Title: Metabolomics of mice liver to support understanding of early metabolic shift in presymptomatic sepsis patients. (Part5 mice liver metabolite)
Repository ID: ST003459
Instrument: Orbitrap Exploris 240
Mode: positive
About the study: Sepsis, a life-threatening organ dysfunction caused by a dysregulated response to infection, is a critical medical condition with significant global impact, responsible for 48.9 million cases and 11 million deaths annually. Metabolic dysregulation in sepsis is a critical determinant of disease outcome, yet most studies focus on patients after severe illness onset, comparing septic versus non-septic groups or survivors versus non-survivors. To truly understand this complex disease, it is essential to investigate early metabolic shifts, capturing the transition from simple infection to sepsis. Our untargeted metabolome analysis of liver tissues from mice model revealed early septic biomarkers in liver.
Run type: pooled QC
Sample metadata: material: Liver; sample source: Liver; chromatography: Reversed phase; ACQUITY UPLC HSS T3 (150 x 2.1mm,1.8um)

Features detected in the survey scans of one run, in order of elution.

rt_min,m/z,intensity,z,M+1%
12.91,452.395,3.5e5,1,29
12.92,282.279,1.1e6,1,21
12.92,304.261,2.8e5,-,-
12.93,672.526,1.2e5,-,-
12.97,408.368,1.6e5,-,-
12.98,294.920,2.6e5,-,-
13.00,362.327,3.0e5,1,26
13.00,374.307,2.2e5,-,-
13.02,369.240,1.3e6,1,23
13.02,683.543,2.9e5,1,48
13.02,239.237,2.8e5,-,-
13.02,379.262,1.5e5,-,-
13.05,584.474,2.1e5,1,40
13.07,270.279,1.8e5,-,-
13.08,806.570,3.5e5,-,-
13.13,672.526,1.4e5,-,-
13.16,496.421,2.6e5,1,25
13.22,628.499,1.9e5,1,44
13.25,584.473,2.5e5,1,34
13.27,87.077,2.5e5,-,-
13.32,540.447,2.8e5,1,31
13.37,346.274,3.4e5,1,28
13.38,496.421,2.6e5,1,29
13.41,452.395,1.9e5,-,-
13.44,408.368,1.3e5,-,-
13.52,568.442,1.3e5,-,-
13.53,427.392,1.7e5,-,-
13.54,303.289,1.5e5,-,-
13.58,294.920,3.5e5,-,-
13.61,702.214,2.7e5,1,61
13.62,587.367,1.3e5,-,-
13.77,366.373,2.4e5,-,-
13.77,628.499,1.5e5,-,-
13.83,584.473,1.8e5,1,39
13.88,485.811,7.0e5,-,-
13.88,503.822,3.1e5,-,-
13.88,471.796,1.9e5,-,-
13.88,507.794,1.6e5,-,-
13.88,470.812,1.6e5,-,-
13.88,483.816,1.2e5,-,-
13.89,294.920,2.9e5,-,-
13.89,521.773,1.4e5,-,-
13.90,540.447,2.7e5,1,32
13.99,496.421,2.8e5,1,36
14.04,452.395,2.9e5,1,23
14.06,303.289,2.7e5,-,-
14.10,408.368,2.2e5,-,-
14.11,364.342,1.7e5,-,-
14.12,347.316,1.4e5,-,-
14.13,548.452,1.8e5,-,-
14.16,297.279,1.5e5,-,-
14.21,649.304,6.5e5,-,-
14.23,654.259,1.1e6,-,-
14.26,671.236,1.4e5,-,-
14.32,670.233,5.4e5,-,-
14.33,655.262,3.5e5,-,-
14.38,633.280,1.6e5,-,-
14.41,632.277,4.7e5,-,-
14.43,650.307,1.9e5,-,-
14.43,471.795,1.3e5,-,-
14.46,356.279,1.6e5,-,-
14.58,334.308,1.3e5,-,-
14.69,87.082,5.7e5,-,-
14.73,87.077,2.6e5,-,-
14.76,485.811,7.8e5,-,-
14.76,503.822,4.0e5,-,-
14.85,412.379,2.6e5,1,32
14.88,362.298,3.0e5,-,-
14.92,362.800,1.5e5,-,-
14.93,628.195,4.9e5,1,57
